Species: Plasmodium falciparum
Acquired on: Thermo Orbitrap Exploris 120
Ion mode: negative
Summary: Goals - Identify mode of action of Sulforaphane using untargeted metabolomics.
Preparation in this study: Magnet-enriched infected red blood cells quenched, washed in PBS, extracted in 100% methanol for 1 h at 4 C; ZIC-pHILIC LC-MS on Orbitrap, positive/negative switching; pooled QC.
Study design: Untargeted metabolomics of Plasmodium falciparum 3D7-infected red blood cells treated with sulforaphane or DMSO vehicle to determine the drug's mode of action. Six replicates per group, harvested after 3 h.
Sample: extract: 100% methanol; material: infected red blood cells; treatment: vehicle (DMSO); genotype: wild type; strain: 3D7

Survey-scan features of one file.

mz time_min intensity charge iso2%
895.699 12.81 1.7e5 - -
739.759 12.81 1.7e5 - -
772.746 12.81 1.5e5 - -
898.205 12.81 1.4e5 - -
580.312 12.81 1.3e5 - -
314.918 12.81 1.2e5 - -
711.434 12.81 9.4e4 - -
917.701 12.81 8.6e4 - -
242.947 12.81 8.4e4 - -
703.094 12.81 8.3e4 - -
171.960 12.83 4.8e5 - -
270.942 12.83 4.6e5 - -
758.754 12.83 4.0e5 - -
327.051 12.83 3.4e5 - -
666.280 12.83 2.9e5 - -
376.907 12.83 2.8e5 - -
441.864 12.83 2.7e5 - -
944.021 12.83 2.5e5 - -
855.725 12.83 1.6e5 - -
967.180 12.83 1.4e5 - -
944.689 12.83 1.3e5 - -
190.944 12.83 9.8e4 - -
613.140 12.83 9.3e4 - -
334.883 12.83 8.9e4 - -
402.883 12.83 8.3e4 - -
928.059 12.83 7.7e4 - -
311.223 12.83 7.6e4 - -
91.030 12.83 6.8e4 - -
489.853 12.83 6.3e4 - -
707.770 12.84 2.5e5 - -
256.927 12.84 1.6e5 - -
825.394 12.84 1.6e5 3 -
873.713 12.84 1.5e5 - -
508.837 12.84 1.1e5 - -
803.404 12.84 1.1e5 - -
316.561 12.84 1.0e5 - -
833.744 12.84 1.0e5 - -
270.929 12.84 9.8e4 - -
931.358 12.84 9.6e4 - -
1020.161 12.84 9.4e4 - -
164.964 12.84 7.8e4 - -
769.770 12.84 7.1e4 - -
484.850 12.86 3.4e5 - -
739.259 12.86 2.2e5 - -
643.797 12.86 1.4e5 - -
295.405 12.86 1.3e5 - -
91.637 12.86 1.1e5 - -
548.829 12.86 9.9e4 - -
940.691 12.86 8.7e4 - -
655.290 12.86 8.0e4 - -
202.953 12.87 4.9e5 - -
654.788 12.87 4.5e5 - -
950.685 12.87 4.0e5 1 -
230.936 12.87 3.1e5 - -
760.752 12.87 2.9e5 - -
966.011 12.87 2.7e5 - -
336.900 12.87 2.4e5 - -
686.276 12.87 2.1e5 - -
560.316 12.87 2.1e5 - -
442.865 12.87 1.7e5 - -
767.750 12.87 1.5e5 - -
514.334 12.87 1.5e5 - -
774.749 12.87 1.2e5 - -
590.814 12.87 1.2e5 - -
838.725 12.87 1.1e5 - -
790.072 12.87 1.1e5 - -
79.863 12.87 9.6e4 - -
704.106 12.87 8.9e4 - -
992.691 12.87 8.6e4 - -
822.753 12.87 8.5e4 - -
168.973 12.87 8.4e4 - -
473.311 12.87 7.3e4 - -
844.720 12.89 5.8e5 - -
897.703 12.89 5.5e5 1 -
895.368 12.89 4.1e5 - -
767.413 12.89 4.0e5 - -
732.091 12.89 3.9e5 - -
368.384 12.89 3.6e5 2 -
116.929 12.89 3.0e5 - -
772.245 12.89 2.2e5 - -
970.681 12.89 2.1e5 - -
1001.332 12.89 2.1e5 - -
749.761 12.89 2.0e5 - -
746.755 12.89 1.4e5 - -
873.703 12.89 1.3e5 3 -
985.330 12.89 1.1e5 - -
362.891 12.89 1.1e5 - -
942.714 12.89 1.0e5 - -
851.403 12.89 1.0e5 - -
468.855 12.89 8.6e4 - -
84.991 12.89 7.7e4 - -
335.398 12.89 6.7e4 - -
1015.673 12.89 6.3e4 - -
187.955 12.90 5.8e5 - -
359.891 12.90 5.6e5 - -
204.971 12.90 5.4e5 - -
253.927 12.90 4.6e5 - -
399.884 12.90 4.2e5 - -
182.989 12.90 3.5e5 - -
165.973 12.90 2.3e5 - -
343.896 12.90 2.2e5 - -
416.899 12.90 2.2e5 - -
465.856 12.90 2.0e5 - -
754.417 12.90 1.8e5 - -
825.227 12.90 1.7e5 - -
547.828 12.90 1.4e5 - -
732.426 12.90 1.3e5 - -
739.428 12.90 1.3e5 - -
96.009 12.90 1.2e5 - -
207.953 12.90 1.1e5 - -
719.430 12.90 1.0e5 - -
211.953 12.90 1.0e5 - -
692.782 12.90 9.5e4 - -
93.021 12.90 9.4e4 - -
449.861 12.90 8.9e4 - -
334.910 12.90 8.3e4 - -
242.947 12.90 8.2e4 - -
122.970 12.90 7.8e4 - -
142.982 12.90 6.9e4 - -
802.738 12.92 4.6e5 - -
401.369 12.92 3.8e5 - -
613.298 12.92 2.5e5 - -
480.853 12.92 2.1e5 - -
813.734 12.92 2.0e5 - -
810.071 12.92 1.3e5 - -
923.363 12.92 1.1e5 - -
71.013 12.92 1.0e5 - -
860.716 12.92 8.1e4 - -
866.060 12.92 8.0e4 - -
526.828 12.93 3.1e5 - -
803.069 12.93 1.5e5 - -
633.795 12.93 1.4e5 - -
1037.155 12.93 1.3e5 2 -
993.671 12.93 1.3e5 - -
845.392 12.93 1.3e5 - -
1001.667 12.93 9.1e4 - -
154.994 12.93 8.5e4 - -
789.404 12.95 5.2e5 - -
1014.670 12.95 4.5e5 - -
825.060 12.95 2.0e5 - -
931.024 12.95 1.5e5 - -
1012.651 12.95 1.3e5 - -
817.398 12.95 1.3e5 - -
958.683 12.95 8.6e4 - -
1037.322 12.95 8.5e4 3 -
114.056 12.95 8.3e4 - -
939.705 12.95 8.0e4 - -
880.712 12.95 6.3e4 - -
838.056 12.96 5.2e5 - -
719.764 12.96 2.3e5 - -
892.697 12.96 1.8e5 - -
878.209 12.96 1.6e5 2 -
522.863 12.96 1.0e5 - -
706.780 12.96 7.8e4 - -
232.925 12.96 6.6e4 - -
1036.654 12.98 7.3e5 1 -
877.708 12.98 6.1e5 1 -
983.672 12.98 5.1e5 - -
683.439 12.98 4.8e5 - -
979.342 12.98 2.5e5 - -
223.028 12.98 1.5e5 - -
928.019 12.98 1.4e5 - -
944.356 12.98 1.3e5 - -
957.180 12.98 1.1e5 - -
951.188 12.98 1.1e5 - -
888.041 12.98 1.0e5 - -
206.968 12.98 9.9e4 - -
858.731 12.98 6.6e4 - -
754.751 12.99 1.5e5 - -
780.763 12.99 1.4e5 - -
560.817 12.99 1.3e5 - -
928.059 12.99 1.1e5 - -
932.694 12.99 1.0e5 - -
759.760 12.99 9.4e4 - -
580.813 12.99 8.2e4 - -
697.105 12.99 7.4e4 - -
754.082 13.01 4.7e5 - -
873.378 13.01 4.1e5 - -
1003.668 13.01 3.0e5 1 -
830.737 13.01 1.1e5 - -
305.249 13.01 6.5e4 - -
105.019 13.01 6.3e4 - -
931.191 13.02 1.7e5 - -
125.900 13.02 1.4e5 - -
684.108 13.02 1.3e5 - -
228.926 13.02 1.2e5 - -
909.034 13.02 1.1e5 - -
816.083 13.02 1.1e5 - -
752.767 13.02 7.6e4 - -
791.739 13.04 7.5e5 - -
866.716 13.04 2.1e5 - -
633.294 13.04 2.1e5 - -
919.698 13.04 1.5e5 - -
696.778 13.07 1.7e5 - -
845.222 13.07 1.5e5 - -
107.934 13.07 8.7e4 - -
1004.170 13.07 7.6e4 2 -
1036.988 13.08 6.5e4 - -
201.038 13.08 6.5e4 - -
711.433 13.10 9.1e4 - -
